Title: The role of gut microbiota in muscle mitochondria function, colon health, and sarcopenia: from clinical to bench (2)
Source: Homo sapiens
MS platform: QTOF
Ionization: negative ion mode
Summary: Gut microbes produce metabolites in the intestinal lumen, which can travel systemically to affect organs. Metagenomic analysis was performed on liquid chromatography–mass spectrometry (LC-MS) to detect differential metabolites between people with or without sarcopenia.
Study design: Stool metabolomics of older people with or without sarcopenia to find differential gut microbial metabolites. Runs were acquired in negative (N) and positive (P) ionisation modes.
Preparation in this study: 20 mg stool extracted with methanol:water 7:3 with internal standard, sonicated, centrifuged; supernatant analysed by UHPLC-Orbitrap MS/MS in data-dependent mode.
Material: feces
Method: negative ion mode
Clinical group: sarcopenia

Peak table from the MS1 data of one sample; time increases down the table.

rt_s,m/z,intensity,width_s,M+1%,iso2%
209,247.118,7.2e2,4,-,-
209,307.122,6.2e2,4,-,-
209,209.081,3.5e2,2,-,-
210,171.066,3.8e2,5,-,-
210,127.077,5.5e2,5,-,-
210,244.064,4.7e2,2,-,-
210,172.098,4.7e2,2,-,-
210,523.217,3.8e2,2,-,-
211,217.851,5.0e2,6,-,-
211,1036.992,3.0e2,8,-,-
212,137.061,4.4e2,2,-,-
212,541.182,3.6e2,2,-,-
212,144.045,3.4e2,2,-,-
213,568.202,4.0e2,2,-,-
213,89.007,3.8e2,11,-,-
213,349.978,6.1e2,4,-,-
213,215.092,4.7e2,4,-,-
213,321.080,4.4e2,3,-,-
213,256.065,3.8e2,3,-,-
214,643.168,7.0e2,3,-,-
214,385.953,4.8e2,5,-,-
214,351.974,4.0e2,3,-,-
214,285.928,1.1e3,16,-,-
214,319.908,7.9e2,3,-,-
214,283.155,6.3e2,2,-,-
214,283.930,6.1e2,3,-,-
214,141.056,4.9e2,2,-,-
214,321.145,4.8e2,3,-,-
214,244.043,3.6e2,2,-,-
214,279.015,3.5e2,2,-,-
214,239.093,3.1e2,2,-,-
215,321.905,9.0e2,5,-,-
215,135.046,8.7e2,3,-,-
215,323.901,7.8e2,7,-,-
215,258.819,2.9e2,10,-,-
215,285.171,8.2e2,3,-,-
215,359.123,4.6e2,3,-,-
215,119.037,4.1e2,23,-,-
216,287.925,6.1e2,20,-,-
216,701.825,5.1e2,3,-,-
216,245.895,3.6e2,37,-,-
217,319.046,4.0e2,3,-,-
217,281.248,2.5e2,6,-,-
218,269.951,7.9e2,22,-,-
218,361.139,6.3e2,3,-,-
218,241.145,5.9e2,2,-,-
218,217.108,5.9e2,5,-,-
218,184.884,4.1e2,20,-,-
218,210.021,3.3e2,5,-,-
219,489.212,1.0e3,3,-,-
219,271.948,5.8e2,21,-,-
219,331.931,1.0e3,3,-,-
219,307.122,9.7e2,3,-,-
219,211.000,6.2e2,49,-,-
219,333.928,6.2e2,3,-,-
219,359.132,5.1e2,3,-,-
219,386.156,4.9e2,5,-,-
219,205.050,4.1e2,2,-,-
219,163.076,3.7e2,2,-,-
219,181.839,3.4e2,23,-,-
219,171.066,2.7e2,4,-,-
220,243.124,8.3e2,3,-,-
220,59.015,5.7e2,81,-,-
220,261.161,4.1e2,4,-,-
220,186.883,2.6e2,3,-,-
220,384.140,8.4e2,3,-,-
220,327.893,7.9e2,3,-,-
220,136.077,7.0e2,4,-,-
221,259.145,9.6e2,3,-,-
221,325.897,9.1e2,4,-,-
221,419.112,5.5e2,2,-,-
221,145.862,4.0e2,49,-,-
221,479.213,9.2e2,3,-,-
221,315.087,3.4e2,4,-,-
222,181.087,3.8e2,2,-,-
222,201.025,3.4e2,5,-,-
223,243.895,3.9e2,4,-,-
223,185.875,3.1e2,11,-,-
223,269.914,3.0e2,9,-,-
223,257.139,2.8e2,4,-,-
223,194.956,2.5e2,7,-,-
224,220.847,4.9e2,44,-,-
224,97.960,3.3e2,6,-,-
224,99.082,6.7e2,32,-,-
224,145.061,4.0e2,4,-,-
224,981.015,3.7e2,59,-,-
224,253.109,3.2e2,2,-,-
225,195.933,6.6e2,40,-,-
225,197.903,6.2e2,67,-,-
225,198.907,4.6e2,85,-,-
225,254.949,3.7e2,37,-,-
225,217.863,2.7e2,6,-,-
225,468.245,4.0e2,2,-,-
225,281.247,3.3e2,9,-,-
226,183.103,1.0e3,2,-,-
226,221.084,5.8e2,2,-,-
226,261.134,4.5e2,9,-,-
226,206.082,3.9e2,2,-,-
226,111.082,5.5e2,3,-,-
226,166.866,4.2e2,53,-,-
